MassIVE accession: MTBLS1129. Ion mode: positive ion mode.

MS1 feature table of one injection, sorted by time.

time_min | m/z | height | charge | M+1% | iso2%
0.82 | 388.065 | 3.1e3 | - | - | -
0.82 | 196.988 | 2.8e3 | 1 | 21 | -
0.82 | 405.053 | 2.1e3 | - | - | -
0.83 | 192.007 | 2.8e3 | - | - | -
0.83 | 180.540 | 2.8e3 | - | - | -
0.83 | 380.993 | 3.4e3 | - | - | -
0.83 | 251.084 | 3.4e3 | - | - | -
0.84 | 268.060 | 6.8e3 | - | - | -
0.84 | 301.075 | 2.8e3 | - | - | -
0.84 | 464.098 | 4.1e3 | 1 | 20 | -
0.84 | 262.060 | 2.6e3 | - | - | -
0.86 | 91.054 | 1.4e4 | 1 | 8 | -
0.86 | 204.062 | 6.9e3 | 1 | 15 | -
0.86 | 317.996 | 5.6e3 | 1 | 15 | -
0.86 | 250.057 | 3.4e3 | - | - | -
0.86 | 409.022 | 2.6e3 | - | - | -
0.86 | 283.024 | 8.6e3 | - | - | -
0.86 | 401.100 | 5.0e3 | 1 | 23 | -
0.86 | 121.064 | 3.8e3 | - | - | -
0.86 | 258.133 | 3.6e3 | - | - | -
0.86 | 367.996 | 3.2e3 | - | - | -
0.86 | 393.047 | 2.1e3 | - | - | -
0.87 | 349.985 | 5.7e3 | 1 | 17 | -
0.89 | 257.975 | 7.2e3 | - | - | -
0.89 | 137.045 | 6.9e3 | - | - | -
0.89 | 236.992 | 2.6e3 | - | - | -
0.89 | 419.056 | 2.6e3 | - | - | -
0.90 | 322.076 | 5.4e3 | - | - | -
0.90 | 344.056 | 4.4e3 | - | - | -
0.90 | 419.062 | 2.4e3 | - | - | -
0.90 | 304.066 | 2.2e3 | - | - | -
0.91 | 189.007 | 1.1e4 | - | - | -
0.91 | 360.024 | 4.0e3 | - | - | -
0.92 | 86.096 | 8.4e3 | - | - | -
0.92 | 272.960 | 4.9e3 | - | - | -
0.92 | 275.094 | 2.5e3 | - | - | -
0.92 | 216.053 | 1.4e4 | - | - | -
0.92 | 132.102 | 1.1e4 | - | - | -
0.93 | 248.149 | 1.1e4 | 1 | 14 | -
0.95 | 258.130 | 3.8e3 | - | - | -
0.95 | 239.969 | 3.1e3 | - | - | -
0.95 | 236.986 | 2.4e3 | - | - | -
0.96 | 173.001 | 4.0e3 | - | - | -
0.96 | 255.000 | 4.0e3 | - | - | -
0.96 | 275.990 | 2.8e3 | - | - | -
0.97 | 271.916 | 2.5e3 | - | - | -
0.98 | 165.047 | 4.4e3 | - | - | -
0.99 | 343.066 | 3.3e3 | - | - | -
1.00 | 470.185 | 4.0e3 | 1 | 22 | -
1.00 | 360.178 | 3.7e3 | 1 | 20 | -
1.00 | 385.095 | 3.0e3 | - | - | -
1.00 | 259.114 | 2.7e3 | - | - | -
1.00 | 286.026 | 2.6e3 | - | - | -
1.00 | 364.137 | 2.2e3 | - | - | -
1.00 | 275.090 | 9.4e3 | - | - | -
1.00 | 347.149 | 8.3e3 | - | - | -
1.00 | 234.065 | 7.1e3 | - | - | -
1.00 | 233.043 | 5.7e3 | - | - | -
1.00 | 319.155 | 5.3e3 | - | - | -
1.00 | 327.053 | 4.6e3 | - | - | -
1.00 | 318.018 | 4.4e3 | - | - | -
1.00 | 432.238 | 4.3e3 | 1 | 21 | -
1.00 | 399.110 | 3.4e3 | - | - | -
1.00 | 268.020 | 2.8e3 | - | - | -
1.01 | 300.005 | 8.2e3 | - | - | -
1.01 | 229.087 | 4.8e3 | - | - | -
1.01 | 200.075 | 4.7e3 | - | - | -
1.01 | 238.036 | 3.3e3 | - | - | -
1.01 | 341.032 | 2.7e3 | - | - | -
1.01 | 247.096 | 2.6e3 | - | - | -
1.01 | 251.055 | 2.3e3 | - | - | -
1.01 | 359.042 | 5.4e3 | - | - | -
1.02 | 77.039 | 1.1e4 | - | - | -
1.02 | 194.154 | 1.1e4 | 1 | 9 | -
1.02 | 368.847 | 6.0e3 | - | - | -
1.02 | 280.098 | 5.8e3 | - | - | -
1.02 | 297.924 | 5.5e3 | - | - | -
1.02 | 101.950 | 3.0e3 | - | - | -
1.02 | 235.070 | 2.5e3 | - | - | -
1.02 | 132.903 | 2.2e3 | - | - | -
1.03 | 613.158 | 2.3e3 | - | - | -
1.03 | 272.933 | 3.2e3 | - | - | -
1.04 | 307.085 | 9.3e3 | 2 | 29 | -
1.04 | 307.081 | 8.7e3 | 2 | 31 | -
1.04 | 326.057 | 4.1e3 | 2 | 34 | -
1.05 | 250.077 | 2.5e3 | - | - | -
1.05 | 258.979 | 2.2e3 | - | - | -
1.06 | 239.966 | 3.3e3 | - | - | -
1.06 | 258.133 | 3.3e3 | - | - | -
1.07 | 255.945 | 9.0e3 | - | - | -
1.08 | 298.040 | 4.9e3 | - | - | -
1.08 | 263.928 | 2.6e3 | - | - | -
1.08 | 307.904 | 2.2e3 | - | - | -
1.08 | 255.000 | 4.6e3 | - | - | -
1.08 | 301.075 | 2.2e3 | - | - | -
1.09 | 275.984 | 3.0e3 | - | - | -
1.09 | 282.907 | 2.7e3 | - | - | -
1.09 | 271.154 | 2.5e3 | 2 | 34 | -
1.11 | 111.009 | 2.6e3 | - | - | -
1.11 | 263.925 | 2.4e3 | - | - | -
1.11 | 158.961 | 4.6e3 | - | - | -
1.12 | 289.926 | 6.1e3 | - | - | -
1.12 | 241.995 | 2.5e3 | - | - | -
1.12 | 216.086 | 2.5e3 | - | - | -
1.13 | 182.985 | 3.0e3 | - | - | -
1.13 | 239.966 | 3.7e3 | - | - | -
1.14 | 112.006 | 2.4e3 | - | - | -
1.15 | 258.130 | 2.5e3 | - | - | -
1.15 | 258.979 | 2.4e3 | - | - | -
1.15 | 172.997 | 3.7e3 | - | - | -
1.17 | 200.995 | 2.8e3 | - | - | -
1.18 | 130.966 | 9.7e3 | - | - | -
1.18 | 239.966 | 3.9e3 | - | - | -
1.19 | 218.151 | 8.7e3 | - | - | -
1.19 | 158.962 | 4.9e3 | - | - | -
1.19 | 271.920 | 2.7e3 | - | - | -
1.20 | 272.933 | 4.8e3 | - | - | -
1.20 | 218.974 | 2.8e3 | - | - | -
1.20 | 216.083 | 2.4e3 | - | - | -
1.22 | 258.975 | 2.4e3 | - | - | -
1.23 | 255.942 | 1.1e4 | - | - | -
1.24 | 136.061 | 1.3e4 | 1 | 8 | -
1.24 | 357.079 | 3.3e3 | 1 | 22 | -
1.24 | 307.904 | 2.2e3 | - | - | -
1.24 | 290.086 | 7.9e3 | - | - | -
1.24 | 279.907 | 3.5e3 | - | - | -
1.24 | 220.169 | 2.5e3 | - | - | -
1.25 | 204.045 | 3.7e3 | - | - | -
1.26 | 254.997 | 4.3e3 | - | - | -
1.26 | 307.910 | 2.6e3 | - | - | -
1.26 | 258.975 | 2.4e3 | - | - | -
1.27 | 241.995 | 2.5e3 | - | - | -
1.28 | 239.966 | 4.2e3 | - | - | -
1.28 | 282.907 | 3.2e3 | - | - | -
1.28 | 218.974 | 2.8e3 | - | - | -
1.30 | 263.928 | 2.9e3 | - | - | -
1.30 | 132.903 | 2.2e3 | - | - | -
1.30 | 259.977 | 2.1e3 | - | - | -
1.31 | 255.945 | 1.0e4 | - | - | -
1.31 | 258.979 | 2.7e3 | - | - | -
1.33 | 255.942 | 1.1e4 | - | - | -
1.34 | 325.916 | 3.1e3 | - | - | -
1.34 | 194.150 | 3.8e3 | - | - | -
1.34 | 308.954 | 3.7e3 | - | - | -
1.35 | 216.083 | 2.5e3 | - | - | -
1.35 | 255.000 | 4.7e3 | - | - | -
1.36 | 231.907 | 4.2e3 | - | - | -
1.36 | 307.910 | 2.6e3 | - | - | -
1.37 | 282.903 | 2.8e3 | - | - | -
1.38 | 220.169 | 2.6e3 | 1 | 14 | -
1.38 | 272.936 | 4.3e3 | - | - | -
1.39 | 271.916 | 2.6e3 | - | - | -
1.39 | 216.086 | 2.5e3 | - | - | -
1.39 | 307.904 | 2.3e3 | - | - | -
1.41 | 255.000 | 4.1e3 | - | - | -
1.42 | 239.969 | 3.9e3 | - | - | -
1.43 | 194.156 | 3.7e3 | - | - | -
1.44 | 236.986 | 2.9e3 | - | - | -
1.45 | 322.054 | 5.9e3 | - | - | -
1.45 | 241.995 | 2.4e3 | - | - | -
1.46 | 193.006 | 2.9e3 | - | - | -
1.46 | 284.099 | 7.1e3 | 1 | 12 | -
1.47 | 371.050 | 4.4e3 | 1 | 18 | -
1.47 | 269.086 | 2.9e3 | - | - | -
1.47 | 119.035 | 2.5e3 | - | - | -
1.47 | 353.040 | 1.0e4 | 1 | 14 | 7
1.47 | 159.026 | 7.4e3 | - | - | -
1.47 | 412.076 | 3.9e3 | - | - | -
1.47 | 429.067 | 3.4e3 | - | - | -
1.47 | 193.002 | 2.8e3 | - | - | -
1.48 | 220.999 | 7.7e3 | - | - | -
1.48 | 216.083 | 2.5e3 | - | - | -
1.48 | 258.979 | 2.4e3 | - | - | -
1.52 | 198.942 | 1.4e4 | - | - | -
1.52 | 77.040 | 1.3e4 | - | - | -
1.52 | 318.879 | 9.3e3 | - | - | -
1.52 | 350.835 | 7.8e3 | - | - | -
1.52 | 220.876 | 6.8e3 | - | - | -
1.52 | 428.004 | 3.3e3 | - | - | -
1.52 | 274.089 | 2.5e3 | - | - | -
1.52 | 482.826 | 2.1e3 | - | - | -
1.53 | 218.974 | 2.8e3 | - | - | -
1.53 | 307.904 | 2.2e3 | - | - | -
1.53 | 255.000 | 4.5e3 | - | - | -
1.53 | 316.051 | 4.0e3 | - | - | -
1.53 | 275.987 | 3.3e3 | - | - | -
1.54 | 271.913 | 2.6e3 | - | - | -
1.54 | 325.918 | 3.1e3 | - | - | -
1.54 | 230.889 | 2.2e3 | - | - | -
1.55 | 263.928 | 2.7e3 | - | - | -
1.57 | 239.966 | 4.0e3 | - | - | -
1.58 | 173.001 | 3.5e3 | - | - | -
1.58 | 282.907 | 3.2e3 | - | - | -
1.58 | 271.920 | 2.6e3 | - | - | -
1.59 | 247.167 | 2.6e3 | - | - | -
1.60 | 307.904 | 2.2e3 | - | - | -
1.61 | 255.000 | 4.3e3 | - | - | -
1.61 | 112.006 | 2.6e3 | - | - | -
1.62 | 236.989 | 2.8e3 | - | - | -
1.64 | 216.086 | 2.7e3 | - | - | -
1.64 | 230.893 | 2.2e3 | - | - | -
1.65 | 247.167 | 2.6e3 | - | - | -
1.65 | 218.974 | 2.5e3 | - | - | -
1.65 | 275.984 | 3.2e3 | - | - | -
1.66 | 263.928 | 3.2e3 | - | - | -
1.66 | 271.916 | 2.8e3 | - | - | -
1.66 | 241.995 | 2.7e3 | - | - | -
1.66 | 157.104 | 3.7e3 | - | - | -
1.66 | 259.977 | 2.2e3 | - | - | -
1.68 | 271.913 | 2.4e3 | - | - | -
1.68 | 230.886 | 2.2e3 | - | - | -
1.68 | 79.018 | 1.2e4 | - | - | -
1.68 | 322.969 | 2.1e3 | 1 | 35 | -
1.69 | 195.958 | 4.4e3 | - | - | -
1.69 | 194.156 | 3.7e3 | - | - | -
1.69 | 185.559 | 3.6e3 | - | - | -
1.69 | 325.915 | 2.8e3 | - | - | -
1.69 | 189.053 | 2.8e3 | - | - | -
1.69 | 216.083 | 2.3e3 | - | - | -
1.70 | 308.953 | 3.8e3 | - | - | -
1.70 | 146.029 | 3.3e3 | - | - | -
1.70 | 188.058 | 2.6e3 | - | - | -
1.71 | 274.965 | 5.3e3 | - | - | -
1.71 | 275.987 | 3.3e3 | - | - | -
1.71 | 157.029 | 2.2e3 | - | - | -
1.72 | 187.056 | 1.3e4 | - | - | -
1.72 | 258.979 | 2.6e3 | - | - | -
1.72 | 108.536 | 4.9e3 | - | - | -
1.73 | 220.169 | 2.5e3 | - | - | -
1.74 | 257.979 | 1.4e4 | - | - | -
1.74 | 118.122 | 1.0e4 | 1 | 8 | -
1.74 | 291.963 | 4.0e3 | - | - | -
1.74 | 257.975 | 1.4e4 | - | - | -
1.74 | 338.948 | 4.1e3 | - | - | -
1.74 | 147.989 | 3.3e3 | - | - | -
1.74 | 236.986 | 3.0e3 | - | - | -
1.74 | 190.003 | 2.2e3 | - | - | -
1.74 | 259.977 | 2.1e3 | - | - | -
1.75 | 162.006 | 6.4e3 | - | - | -
1.75 | 255.000 | 5.0e3 | - | - | -
1.75 | 130.017 | 4.2e3 | - | - | -
1.75 | 258.975 | 2.6e3 | - | - | -
1.75 | 204.045 | 4.2e3 | - | - | -
1.75 | 357.078 | 3.4e3 | - | - | -
1.75 | 275.984 | 3.1e3 | - | - | -
1.75 | 230.893 | 2.1e3 | - | - | -
1.76 | 178.997 | 2.6e3 | - | - | -
1.76 | 173.929 | 2.3e3 | - | - | -
1.76 | 334.025 | 2.2e3 | - | - | -
1.77 | 290.944 | 1.3e4 | - | - | -
1.77 | 293.072 | 3.1e3 | - | - | -
1.77 | 112.050 | 2.3e3 | - | - | -
1.77 | 195.962 | 4.5e3 | - | - | -
1.78 | 241.995 | 2.7e3 | - | - | -
1.78 | 250.077 | 3.7e3 | 1 | 14 | -
1.79 | 920.279 | 4.5e3 | 2 | 74 | -
1.80 | 263.928 | 2.8e3 | - | - | -
1.80 | 301.076 | 2.3e3 | - | - | -
1.81 | 236.989 | 2.9e3 | - | - | -
1.81 | 230.889 | 2.3e3 | - | - | -
1.81 | 271.916 | 2.6e3 | - | - | -
1.82 | 285.667 | 4.0e3 | - | - | -
1.82 | 294.045 | 2.4e3 | 2 | 29 | -
1.82 | 570.325 | 2.3e3 | 1 | 34 | -
1.82 | 417.205 | 5.9e3 | 2 | 35 | -
1.82 | 412.255 | 4.6e3 | 1 | 32 | -
1.82 | 275.984 | 3.1e3 | - | - | -
1.82 | 316.689 | 2.6e3 | 2 | 40 | -
1.82 | 258.979 | 2.6e3 | - | - | -
1.83 | 192.066 | 4.9e3 | - | - | -
1.83 | 258.133 | 3.4e3 | - | - | -
1.83 | 209.091 | 2.9e3 | - | - | -
1.83 | 174.052 | 2.2e3 | - | - | -
1.84 | 246.206 | 6.8e3 | - | - | -
1.84 | 100.547 | 2.1e3 | - | - | -
1.85 | 272.933 | 4.7e3 | - | - | -
1.85 | 323.179 | 2.9e3 | - | - | -
1.86 | 351.164 | 1.1e4 | 2 | 36 | -
1.86 | 167.011 | 8.8e3 | - | - | -
1.86 | 370.137 | 3.8e3 | 2 | 39 | -
1.86 | 258.130 | 3.6e3 | 1 | 16 | -
1.86 | 271.916 | 2.6e3 | - | - | -
1.86 | 244.213 | 2.4e3 | - | - | -
1.87 | 327.059 | 1.2e4 | 2 | 24 | -
1.87 | 136.061 | 1.1e4 | - | - | -
1.87 | 630.084 | 9.7e3 | 1 | 20 | 9
1.87 | 194.153 | 4.5e3 | - | - | -
1.87 | 668.033 | 4.3e3 | - | - | -
1.87 | 334.520 | 3.1e3 | - | - | -
1.87 | 375.551 | 3.1e3 | 2 | 30 | -
1.87 | 330.057 | 2.4e3 | - | - | -
1.87 | 652.058 | 2.2e3 | - | - | -
1.87 | 346.034 | 1.4e4 | 2 | 27 | -
1.87 | 355.038 | 1.3e4 | 2 | 25 | -
1.87 | 542.065 | 1.2e4 | 1 | 19 | -
1.87 | 653.109 | 9.8e3 | 1 | 22 | -
1.87 | 320.656 | 7.6e3 | 2 | 31 | -
1.87 | 194.156 | 4.7e3 | - | - | -
1.87 | 278.071 | 4.1e3 | 2 | 28 | -
1.87 | 338.047 | 3.7e3 | - | - | -
1.87 | 358.207 | 3.0e3 | 3 | 75 | -
1.87 | 652.067 | 2.1e3 | - | - | -
1.88 | 112.050 | 1.1e4 | - | - | -
1.88 | 335.057 | 5.8e3 | 2 | 28 | -
1.88 | 556.004 | 4.5e3 | 1 | 21 | -
1.88 | 268.103 | 4.2e3 | 1 | 14 | -
1.88 | 363.035 | 3.8e3 | - | - | -
1.88 | 518.054 | 3.7e3 | - | - | -
1.88 | 247.167 | 3.7e3 | - | - | -
1.88 | 691.071 | 3.6e3 | - | - | -
1.88 | 405.009 | 2.6e3 | 2 | 69 | -
1.88 | 396.007 | 2.5e3 | - | - | -
1.88 | 574.132 | 2.4e3 | - | - | -
1.88 | 420.078 | 2.2e3 | - | - | -
1.88 | 153.040 | 5.5e3 | - | - | -
1.88 | 307.063 | 3.5e3 | - | - | -
1.88 | 354.527 | 3.4e3 | - | - | -
1.88 | 124.086 | 3.3e3 | - | - | -
1.88 | 324.059 | 2.5e3 | - | - | -
1.88 | 378.217 | 2.4e3 | - | - | -
1.89 | 707.052 | 3.2e3 | - | - | -
1.89 | 391.673 | 3.1e3 | 2 | 33 | -
1.89 | 477.764 | 2.9e3 | - | - | -
1.89 | 992.295 | 2.8e3 | 2 | 102 | -
1.89 | 479.580 | 6.8e3 | 2 | 37 | -
1.89 | 738.374 | 5.7e3 | 1 | 29 | -
1.89 | 358.699 | 3.2e3 | 2 | 42 | -
1.89 | 254.158 | 2.5e3 | - | - | -
1.89 | 487.575 | 2.3e3 | 2 | 39 | -
1.89 | 499.054 | 2.2e3 | - | - | -
1.90 | 716.392 | 7.4e3 | 1 | 32 | -
1.90 | 310.176 | 5.0e3 | - | - | -
1.90 | 346.529 | 2.3e3 | - | - | -
1.90 | 267.029 | 1.2e4 | - | - | -
1.90 | 654.095 | 7.4e3 | 1 | 23 | -
1.90 | 453.066 | 6.4e3 | 1 | 20 | -
1.90 | 234.059 | 6.3e3 | 1 | 19 | -
1.90 | 572.141 | 5.1e3 | - | - | -
1.90 | 210.051 | 3.7e3 | - | - | -
1.90 | 233.549 | 2.8e3 | - | - | -
1.90 | 336.024 | 2.7e3 | - | - | -
1.90 | 692.051 | 2.6e3 | - | - | -
1.90 | 286.574 | 2.4e3 | - | - | -
1.91 | 120.336 | 1.3e4 | - | - | -
1.91 | 333.993 | 1.2e4 | - | - | -
1.91 | 102.046 | 1.0e4 | - | - | -
1.91 | 91.053 | 8.9e3 | - | - | -
1.91 | 131.049 | 8.5e3 | - | - | -
1.91 | 204.034 | 8.1e3 | - | - | -
1.91 | 119.071 | 8.0e3 | - | - | -
1.91 | 302.001 | 7.0e3 | - | - | -
1.91 | 188.065 | 6.8e3 | - | - | -
1.91 | 279.092 | 6.7e3 | - | - | -
1.91 | 93.070 | 5.8e3 | - | - | -
1.91 | 77.038 | 5.2e3 | - | - | -
1.91 | 245.061 | 4.6e3 | - | - | -
1.91 | 352.000 | 4.5e3 | - | - | -
1.91 | 272.021 | 4.4e3 | - | - | -
1.91 | 246.202 | 4.3e3 | - | - | -
1.91 | 391.093 | 3.8e3 | - | - | -
1.91 | 117.057 | 3.1e3 | - | - | -
1.91 | 393.028 | 2.9e3 | - | - | -
1.91 | 377.050 | 2.7e3 | 1 | 30 | -
1.91 | 107.048 | 2.3e3 | - | - | -
1.91 | 661.387 | 2.1e3 | - | - | -
1.92 | 497.271 | 2.9e3 | 2 | 46 | -
1.92 | 458.573 | 2.8e3 | - | - | -
1.92 | 486.287 | 2.5e3 | - | - | -
1.92 | 294.536 | 2.4e3 | - | - | -
1.92 | 466.571 | 2.1e3 | 2 | 83 | -
1.92 | 491.587 | 4.8e3 | 2 | 40 | -
1.92 | 439.597 | 4.2e3 | - | - | -
1.92 | 499.582 | 3.2e3 | 2 | 41 | -
1.92 | 447.595 | 3.1e3 | - | - | -
1.92 | 510.561 | 3.0e3 | 2 | 49 | -
1.92 | 363.552 | 2.9e3 | 3 | 62 | -
1.93 | 306.048 | 8.8e3 | 2 | 23 | -
1.93 | 573.142 | 6.7e3 | 1 | 26 | -
1.93 | 314.046 | 6.2e3 | - | - | -
1.93 | 462.099 | 5.2e3 | - | - | -
1.93 | 476.036 | 5.0e3 | - | - | -
1.93 | 314.186 | 2.9e3 | - | - | -
1.93 | 438.088 | 2.7e3 | - | - | -
1.93 | 323.052 | 2.3e3 | - | - | -
1.93 | 447.057 | 2.1e3 | - | - | -
1.93 | 367.151 | 1.2e4 | 1 | 16 | -
1.93 | 336.069 | 4.2e3 | - | - | -
1.93 | 315.054 | 2.6e3 | - | - | -
1.93 | 479.286 | 2.3e3 | - | - | -
1.93 | 490.282 | 2.2e3 | - | - | -
1.94 | 440.092 | 3.2e3 | 2 | 43 | -
1.94 | 192.113 | 2.3e3 | - | - | -
1.94 | 483.275 | 3.5e3 | 2 | 67 | -
1.94 | 472.282 | 3.1e3 | 2 | 45 | -
1.94 | 255.000 | 2.7e3 | - | - | -
1.94 | 459.251 | 2.2e3 | - | - | -
1.95 | 236.992 | 2.7e3 | - | - | -
1.95 | 448.087 | 2.7e3 | 2 | 32 | -
1.95 | 308.957 | 2.5e3 | - | - | -
1.95 | 275.984 | 2.5e3 | - | - | -
